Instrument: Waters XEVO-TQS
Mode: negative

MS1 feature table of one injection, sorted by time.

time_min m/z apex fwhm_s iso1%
2.46 430.201 1.9e6 16 -
2.46 198.653 1.9e6 11 -
2.46 401.843 1.8e6 16 -
2.46 198.525 1.6e6 11 -
2.46 429.625 1.5e6 16 -
2.46 430.073 1.4e6 16 -
2.46 402.483 1.3e6 18 -
2.50 198.845 3.7e6 13 -
2.50 430.265 2.4e6 21 -
2.50 198.781 2.4e6 11 -
2.50 429.817 2.2e6 16 -
2.50 402.227 1.9e6 21 -
2.50 60.107 1.6e6 21 -
2.50 404.404 1.4e6 11 -
2.50 432.314 1.1e6 11 -
2.55 402.035 2.5e6 16 -
2.55 402.291 2.4e6 21 -
2.55 429.881 2.2e6 8 -
2.64 162.737 9.6e6 16 -
2.64 162.289 3.3e6 32 -
2.68 135.015 1.1e7 11 -
2.68 182.520 9.8e6 11 -
2.68 134.951 9.7e6 11 -
2.68 134.759 9.2e6 11 -
2.68 162.929 8.8e6 16 -
2.68 134.567 8.4e6 13 -
2.68 162.801 8.0e6 13 -
2.68 134.695 8.0e6 13 -
2.68 162.865 8.0e6 16 -
2.68 134.631 7.8e6 11 -
2.68 162.673 7.7e6 13 -
2.68 162.993 7.5e6 16 -
2.68 160.688 7.5e6 16 -
2.68 160.624 7.3e6 13 -
2.68 135.079 7.0e6 13 -
2.68 135.143 6.7e6 16 -
2.68 162.481 6.3e6 16 -
2.68 162.417 5.5e6 18 -
2.68 163.057 5.4e6 11 -
2.68 134.375 5.2e6 16 -
2.68 162.353 5.0e6 16 -
2.68 136.936 5.0e6 13 -
2.68 160.496 4.9e6 24 -
2.68 153.774 4.5e6 21 -
2.68 134.503 4.1e6 21 -
2.68 155.630 4.0e6 16 -
2.68 134.439 3.9e6 13 -
2.68 136.680 3.9e6 50 -
2.68 136.616 3.9e6 13 -
2.68 137.064 3.9e6 13 -
2.68 155.758 3.8e6 18 -
2.68 136.872 3.8e6 16 -
2.68 165.106 3.4e6 11 -
2.68 161.136 3.3e6 29 -
2.68 153.646 2.9e6 11 -
2.68 174.901 2.8e6 21 -
2.68 153.710 2.7e6 13 -
2.68 136.552 2.6e6 24 -
2.68 153.582 2.3e6 16 -
2.68 498.823 2.0e6 16 -
2.68 498.439 2.0e6 16 -
2.68 135.975 1.6e6 76 -
2.72 182.776 1.2e7 11 -
2.72 182.904 1.2e7 11 -
2.72 209.344 1.1e7 8 -
2.72 199.997 1.1e7 18 -
2.72 182.648 1.1e7 11 -
2.72 199.613 1.1e7 18 -
2.72 182.840 1.1e7 11 -
2.72 182.968 1.0e7 11 -
2.72 197.244 1.0e7 18 -
2.72 200.061 9.8e6 18 -
2.72 182.712 9.5e6 13 -
2.72 183.096 9.3e6 11 -
2.72 184.952 8.8e6 11 -
2.72 184.760 8.7e6 8 -
2.72 195.260 8.0e6 18 -
2.72 211.777 7.8e6 11 -
2.72 182.456 7.3e6 11 -
2.72 211.009 7.2e6 11 -
2.72 210.945 7.2e6 8 -
2.72 183.032 7.1e6 13 -
2.72 211.713 6.6e6 11 -
2.72 150.893 6.4e6 76 -
2.72 184.568 6.3e6 11 -
2.72 184.824 6.2e6 11 -
2.72 196.156 6.1e6 18 -
2.72 155.566 6.1e6 16 -
2.72 198.205 5.9e6 18 -
2.72 210.625 5.9e6 11 -
2.72 184.696 5.9e6 11 -
2.72 211.137 5.6e6 11 -
2.72 184.632 5.6e6 11 -
2.72 212.097 5.6e6 11 -
2.72 211.073 5.5e6 11 -
2.72 200.125 5.4e6 18 -
2.72 185.016 5.0e6 11 -
2.72 210.753 4.8e6 18 -
2.72 210.817 4.8e6 11 -
2.72 199.229 4.7e6 16 -
2.72 210.433 4.2e6 11 -
2.72 195.196 4.0e6 16 -
2.72 185.144 4.0e6 11 -
2.72 153.902 3.8e6 13 -
2.72 155.887 3.7e6 11 -
2.72 201.342 3.7e6 16 -
2.72 156.079 3.5e6 11 -
2.72 210.561 3.5e6 11 -
2.72 172.916 3.4e6 40 -
2.72 164.658 3.4e6 13 -
2.72 154.030 3.4e6 13 -
2.72 185.208 3.1e6 11 -
2.72 201.982 3.0e6 16 -
2.72 211.265 2.9e6 11 -
2.72 175.029 2.3e6 50 -
2.72 154.094 2.3e6 21 -
2.72 201.278 2.2e6 47 -
2.72 284.246 2.0e6 11 -
2.72 158.639 2.0e6 13 -
2.72 202.046 2.0e6 16 -
2.72 193.979 1.7e6 18 -
2.72 253.454 1.5e6 26 -
2.77 199.677 1.2e7 18 -
2.77 199.741 1.1e7 18 -
2.77 199.485 1.0e7 18 -
2.77 199.357 7.4e6 21 -
2.77 199.293 6.1e6 18 -
2.77 140.969 5.8e6 58 -
2.77 210.881 4.5e6 11 -
2.77 210.369 4.4e6 11 -
2.77 210.689 4.3e6 11 -
2.77 172.468 4.1e6 42 -
2.77 201.726 4.0e6 13 -
2.77 201.790 3.9e6 16 -
2.77 210.497 3.9e6 11 -
2.77 211.201 3.5e6 11 -
2.77 174.645 3.3e6 50 -
2.77 125.732 3.3e6 53 -
2.77 201.918 3.1e6 21 -
2.77 201.406 3.0e6 16 -
2.77 201.854 2.7e6 18 -
2.77 124.003 2.7e6 63 -
2.77 161.200 2.2e6 21 -
2.77 133.094 2.2e6 18 -
2.77 284.310 2.2e6 16 -
2.77 174.389 1.8e6 32 -
2.77 256.462 1.3e6 32 -
2.81 178.614 1.1e7 116 -
2.81 199.549 1.1e7 18 -
2.81 196.092 1.1e7 18 -
2.81 199.421 9.9e6 18 -
2.81 197.180 5.4e6 21 -
2.81 478.467 4.6e6 32 -
2.81 200.189 3.3e6 18 -
2.81 179.831 3.1e6 50 -
2.81 283.542 3.1e6 32 -
2.81 196.220 2.9e6 16 -
2.81 201.470 2.4e6 16 -
2.81 123.619 2.1e6 47 -
2.81 125.796 2.1e6 29 -
2.81 132.902 2.0e6 34 -
2.81 498.951 1.6e6 18 -
2.86 255.758 1.1e7 16 -
2.86 255.694 9.8e6 13 -
2.86 255.246 9.4e6 40 -
2.86 257.359 9.3e6 11 -
2.86 255.310 9.2e6 24 -
2.86 257.935 7.1e6 13 -
2.86 255.886 6.6e6 18 -
2.86 201.662 3.5e6 24 -
2.86 172.404 3.5e6 42 -
2.86 282.646 3.4e6 21 -
2.86 257.231 3.2e6 21 -
2.86 259.727 3.2e6 21 -
2.86 179.895 2.8e6 37 -
2.86 201.214 2.8e6 34 -
2.86 259.471 2.7e6 21 -
2.86 479.043 2.4e6 42 -
2.86 262.032 2.1e6 13 -
2.86 201.150 2.1e6 55 -
2.86 193.915 1.9e6 24 -
2.86 478.851 1.5e6 16 -
2.90 257.679 1.1e7 13 -
2.90 255.438 1.1e7 18 -
2.90 255.502 1.1e7 21 -
2.90 257.871 1.0e7 13 -
2.90 255.566 1.0e7 21 -
2.90 255.630 1.0e7 16 -
2.90 257.807 9.9e6 13 -
2.90 257.423 9.7e6 13 -
2.90 257.487 9.7e6 13 -
2.90 257.743 9.7e6 13 -
2.90 255.950 9.0e6 18 -
2.90 254.990 8.6e6 29 -
2.90 255.182 8.1e6 42 -
2.90 257.551 7.9e6 16 -
2.90 257.999 7.9e6 21 -
2.90 255.822 7.5e6 21 -
2.90 256.014 7.5e6 21 -
2.90 257.295 5.7e6 24 -
2.90 256.142 5.5e6 16 -
2.90 258.063 5.5e6 21 -
2.90 256.078 5.4e6 24 -
2.90 172.788 5.0e6 40 -
2.90 151.021 4.8e6 119 -
2.90 258.127 4.8e6 11 -
2.90 172.724 4.2e6 40 -
2.90 172.532 3.8e6 40 -
2.90 259.279 3.8e6 8 -
2.90 256.206 3.7e6 18 -
2.90 259.855 3.7e6 21 -
2.90 115.296 3.0e6 32 -
2.90 180.151 2.7e6 24 -
2.90 172.340 2.6e6 50 -
2.90 261.648 2.5e6 11 -
2.90 261.520 2.4e6 11 -
2.90 259.535 2.4e6 24 -
2.90 220.036 2.2e6 24 -
2.90 261.904 2.2e6 11 -
2.90 123.555 2.2e6 71 -
2.90 170.291 2.2e6 26 -
2.90 179.575 2.2e6 24 -
2.90 261.584 2.0e6 13 -
2.90 259.983 1.7e6 13 -
2.90 256.398 1.4e6 18 -
2.90 259.215 1.4e6 16 -
2.94 179.318 9.7e6 82 -
2.94 178.486 6.0e6 74 -
2.94 151.277 5.6e6 37 -
2.94 259.663 5.0e6 13 -
2.94 283.478 4.4e6 84 -
2.94 168.499 3.6e6 37 -
2.94 261.968 3.0e6 13 -
2.94 261.456 2.5e6 18 -
2.94 219.651 1.4e6 13 -
2.99 282.902 5.9e6 79 -
2.99 449.789 5.8e6 26 -
2.99 283.414 5.6e6 119 -
2.99 282.966 5.4e6 116 -
2.99 151.149 4.8e6 58 -
2.99 169.011 4.3e6 24 -
2.99 172.980 4.1e6 42 -
2.99 114.656 3.6e6 37 -
2.99 478.787 3.4e6 40 -
2.99 168.371 3.2e6 18 -
2.99 200.958 3.0e6 32 -
2.99 179.959 2.5e6 74 -
2.99 168.947 2.3e6 53 -
2.99 172.212 1.8e6 29 -
2.99 168.307 1.6e6 13 -
2.99 175.093 1.5e6 24 -
2.99 232.839 1.3e6 26 -
2.99 282.582 1.2e6 18 -
3.03 170.484 6.0e6 16 -
3.03 170.868 5.9e6 24 -
3.03 170.548 5.1e6 24 -
3.03 170.612 5.0e6 29 -
3.03 150.701 4.9e6 55 -
3.03 172.660 4.9e6 37 -
3.03 179.447 4.8e6 76 -
3.03 172.852 4.8e6 50 -
3.03 170.804 4.7e6 29 -
3.03 168.755 4.4e6 29 -
3.03 170.419 4.0e6 29 -
3.03 170.996 3.7e6 50 -
3.03 116.640 3.6e6 18 -
3.03 174.709 3.3e6 29 -
3.03 173.044 3.1e6 42 -
3.03 180.087 2.7e6 37 -
3.03 171.188 2.6e6 18 -
3.03 172.276 2.6e6 42 -
3.03 168.627 2.5e6 45 -
3.03 179.767 2.5e6 69 -
3.03 171.956 2.3e6 29 -
3.03 172.148 1.5e6 16 -
3.07 150.957 7.5e6 58 -
3.07 170.676 4.7e6 40 -
3.07 151.213 4.5e6 111 -
3.07 282.710 4.3e6 37 -
3.07 141.289 3.5e6 53 -
3.07 168.691 3.1e6 42 -
3.07 170.355 2.9e6 40 -
3.07 200.637 2.6e6 58 -
3.07 168.435 2.6e6 26 -
3.07 169.075 2.2e6 37 -
3.07 479.107 2.0e6 76 -
3.07 114.400 1.8e6 29 -
3.07 284.054 1.4e6 11 -
3.07 498.375 1.3e6 29 -
3.12 178.678 1.2e7 111 -
3.12 150.829 4.9e6 53 -
3.12 170.932 4.3e6 34 -
3.12 174.773 4.2e6 13 -
3.12 146.667 3.8e6 21 -
3.12 141.353 3.2e6 42 -
3.12 168.819 2.7e6 34 -
3.12 147.051 2.7e6 82 -
3.12 151.341 2.3e6 29 -
3.12 171.636 2.1e6 21 -
3.12 124.131 2.1e6 40 -
3.12 479.427 1.9e6 63 -
3.12 171.252 1.6e6 21 -
3.12 59.979 1.5e6 42 -
3.12 135.719 1.5e6 66 -
3.16 179.382 6.6e6 113 -
3.16 172.596 5.5e6 26 -
3.16 170.740 5.4e6 26 -
3.16 140.713 5.1e6 55 -
3.16 150.509 3.4e6 47 -
3.16 171.060 3.2e6 50 -
3.16 171.124 3.1e6 29 -
3.16 168.883 3.1e6 40 -
3.16 168.563 2.6e6 45 -
3.16 171.828 2.5e6 37 -
3.16 171.764 2.2e6 29 -
3.16 174.453 2.1e6 45 -
3.16 150.445 2.1e6 69 -
3.16 298.650 1.7e6 18 -
3.16 60.107 1.5e6 16 -
3.16 499.015 1.4e6 71 -
3.16 269.074 1.2e6 61 -
3.16 60.171 1.2e6 18 -
3.16 479.555 1.0e6 16 -
3.21 216.514 8.0e6 45 -
3.21 217.347 5.2e6 34 -
3.21 123.747 2.6e6 66 -
3.21 171.892 2.6e6 37 -
3.21 253.069 2.5e6 13 -
3.21 123.939 2.2e6 53 -
3.21 217.667 2.1e6 24 -
3.21 89.046 2.1e6 13 -
3.21 126.052 1.9e6 71 -
3.21 175.157 1.8e6 13 -
3.21 125.988 1.4e6 40 -
3.21 60.043 1.4e6 29 -
3.25 216.578 8.4e6 53 -
3.25 61.963 6.5e6 45 -
3.25 62.091 6.5e6 50 -
3.25 61.835 6.4e6 42 -
3.25 140.841 6.3e6 55 -
3.25 151.085 5.4e6 119 -
3.25 146.859 3.4e6 40 -
3.25 146.987 2.9e6 42 -
3.25 136.040 2.9e6 18 -
3.25 62.283 2.8e6 37 -
3.25 180.215 2.3e6 63 -
3.25 158.768 1.5e6 16 -
3.25 89.110 1.4e6 24 -
3.25 124.195 1.1e6 13 -
3.25 132.838 9.7e5 16 -
3.29 61.579 8.0e6 21 -
3.29 216.450 6.2e6 45 -
3.29 140.649 4.4e6 58 -
3.29 178.422 2.6e6 13 -
3.29 123.683 2.5e6 24 -
3.29 125.668 2.4e6 29 -
3.29 201.086 2.2e6 58 -
3.29 88.726 2.2e6 21 -
3.29 283.926 2.2e6 34 -
3.29 88.598 2.1e6 18 -
3.29 89.174 1.6e6 24 -
3.29 200.509 1.4e6 21 -
3.29 232.775 1.0e6 13 -
3.29 398.707 9.8e5 29 -
3.34 216.642 1.2e7 45 -
3.34 140.585 4.5e6 47 -
3.34 180.343 2.1e6 37 -
3.34 88.854 2.1e6 21 -
3.34 123.427 1.7e6 29 -
3.34 156.783 1.7e6 24 -
3.34 232.967 1.4e6 21 -
3.34 298.842 1.3e6 13 -
3.34 59.850 1.3e6 26 -
3.34 132.774 1.3e6 13 -
3.34 233.031 1.2e6 21 -
3.38 140.905 5.2e6 55 -
3.38 146.923 3.6e6 53 -
3.38 217.411 3.2e6 13 -
3.38 147.115 2.2e6 40 -
3.38 146.539 2.2e6 29 -
3.38 156.719 1.6e6 32 -
3.38 151.405 1.5e6 21 -
3.38 233.096 1.4e6 13 -
3.38 399.155 1.2e6 16 -
3.43 146.795 2.8e6 32 -
3.43 146.603 2.7e6 11 -
3.43 146.731 2.7e6 37 -
3.43 201.022 2.4e6 26 -
3.43 479.171 2.4e6 34 -
3.43 498.887 2.0e6 71 -
3.47 217.283 8.9e6 50 -
3.47 141.033 6.7e6 55 -
3.47 216.386 5.0e6 29 -
3.47 498.631 2.4e6 21 -
3.47 200.765 2.4e6 47 -
3.47 217.731 2.2e6 13 -
3.47 159.024 1.9e6 29 -
3.47 180.279 1.7e6 82 -
3.47 398.963 1.2e6 21 -
3.47 398.579 1.1e6 26 -
